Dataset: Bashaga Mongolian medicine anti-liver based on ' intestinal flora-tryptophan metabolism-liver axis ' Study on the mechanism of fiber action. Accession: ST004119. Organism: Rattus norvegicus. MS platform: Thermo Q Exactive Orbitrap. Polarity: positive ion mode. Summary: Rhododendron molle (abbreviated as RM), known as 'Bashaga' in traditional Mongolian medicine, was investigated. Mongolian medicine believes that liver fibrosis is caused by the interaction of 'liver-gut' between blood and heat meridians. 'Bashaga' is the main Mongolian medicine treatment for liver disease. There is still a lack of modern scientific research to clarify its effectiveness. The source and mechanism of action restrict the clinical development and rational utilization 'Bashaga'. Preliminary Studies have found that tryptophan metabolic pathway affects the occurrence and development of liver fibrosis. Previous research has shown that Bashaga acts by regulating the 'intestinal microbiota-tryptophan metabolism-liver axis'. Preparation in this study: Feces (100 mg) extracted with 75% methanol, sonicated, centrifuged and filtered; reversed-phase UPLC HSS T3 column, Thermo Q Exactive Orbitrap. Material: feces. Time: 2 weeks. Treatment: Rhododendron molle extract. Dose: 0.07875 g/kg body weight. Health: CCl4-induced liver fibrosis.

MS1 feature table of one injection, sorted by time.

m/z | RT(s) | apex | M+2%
262.8775 | 142 | 2.9e5 | -
108.9587 | 142 | 1.8e5 | -
308.9000 | 142 | 1.6e5 | -
220.1180 | 146 | 1.7e6 | -
231.1703 | 146 | 1.2e6 | -
266.1597 | 146 | 1.0e6 | -
162.1126 | 146 | 9.6e5 | -
144.1020 | 146 | 9.2e5 | -
246.1085 | 146 | 6.6e5 | -
204.0439 | 146 | 5.5e5 | -
206.1026 | 146 | 5.4e5 | -
173.0922 | 146 | 4.5e5 | -
169.9900 | 146 | 4.4e5 | -
435.2087 | 146 | 3.0e5 | -
246.1444 | 146 | 2.8e5 | -
241.9747 | 146 | 2.3e5 | -
280.1391 | 146 | 2.3e5 | -
126.0916 | 146 | 2.2e5 | -
202.1074 | 146 | 2.0e5 | -
322.1498 | 146 | 1.8e5 | -
437.2130 | 146 | 1.8e5 | -
190.0169 | 146 | 1.6e5 | -
146.1540 | 148 | 1.5e6 | -
189.1234 | 148 | 1.3e6 | -
154.0864 | 148 | 1.1e6 | -
258.1085 | 148 | 6.0e5 | -
219.1340 | 148 | 5.9e5 | -
154.0500 | 148 | 5.4e5 | -
204.1232 | 148 | 5.3e5 | -
234.1337 | 148 | 4.9e5 | -
217.1548 | 148 | 4.7e5 | -
159.1130 | 148 | 4.5e5 | -
236.1493 | 148 | 4.4e5 | -
288.1443 | 148 | 4.2e5 | -
112.0510 | 148 | 4.1e5 | -
230.1135 | 148 | 4.0e5 | -
128.0708 | 148 | 3.9e5 | -
115.0506 | 148 | 3.6e5 | -
293.1707 | 148 | 3.4e5 | -
210.0761 | 148 | 3.1e5 | -
203.1027 | 148 | 3.0e5 | -
137.0594 | 148 | 3.0e5 | -
160.0969 | 148 | 3.0e5 | -
254.1249 | 148 | 2.9e5 | -
157.0972 | 148 | 2.7e5 | -
307.1499 | 148 | 2.6e5 | -
306.1545 | 148 | 2.5e5 | -
203.1139 | 148 | 2.4e5 | -
199.1191 | 148 | 2.3e5 | -
232.1180 | 148 | 2.1e5 | -
273.1445 | 148 | 2.1e5 | -
305.1344 | 148 | 2.1e5 | -
176.0919 | 148 | 1.9e5 | -
128.0821 | 148 | 1.8e5 | -
148.0969 | 148 | 1.8e5 | -
180.0769 | 148 | 1.8e5 | -
246.1336 | 151 | 2.1e6 | -
238.1550 | 151 | 1.9e6 | -
264.1442 | 151 | 1.7e6 | -
184.9645 | 151 | 1.1e6 | -
225.9909 | 151 | 1.1e6 | -
230.9699 | 151 | 1.1e6 | -
202.9750 | 151 | 7.8e5 | -
222.0874 | 151 | 4.6e5 | -
158.1178 | 151 | 3.6e5 | -
187.0026 | 151 | 2.8e5 | -
241.1295 | 151 | 2.4e5 | -
253.9860 | 151 | 2.3e5 | -
191.0244 | 151 | 1.8e5 | -
220.9412 | 151 | 1.7e5 | -
229.9620 | 151 | 1.6e5 | -
154.0612 | 153 | 1.3e6 | -
126.9722 | 153 | 8.5e5 | -
263.1602 | 153 | 4.6e5 | -
353.2070 | 153 | 2.4e5 | -
312.8840 | 153 | 1.6e5 | -
104.0533 | 157 | 9.4e5 | -
283.1401 | 157 | 6.1e5 | -
171.9692 | 157 | 2.5e5 | -
219.1745 | 157 | 1.9e5 | -
134.0354 | 157 | 1.7e5 | -
140.9514 | 159 | 1.2e6 | -
120.0239 | 159 | 1.1e6 | -
121.0399 | 159 | 1.1e6 | -
168.1133 | 159 | 9.9e5 | -
276.8968 | 159 | 9.0e5 | -
142.9669 | 159 | 9.0e5 | -
244.9855 | 159 | 5.4e5 | -
186.9564 | 159 | 4.5e5 | -
241.8838 | 159 | 4.4e5 | -
141.9533 | 159 | 4.2e5 | -
249.1444 | 159 | 3.4e5 | -
230.8900 | 159 | 3.2e5 | -
145.0608 | 159 | 2.5e5 | -
127.0505 | 159 | 2.4e5 | -
109.0765 | 159 | 2.2e5 | -
128.9713 | 159 | 1.8e5 | -
143.0397 | 159 | 1.6e5 | -
158.9615 | 161 | 2.4e6 | -
158.0030 | 161 | 9.6e5 | -
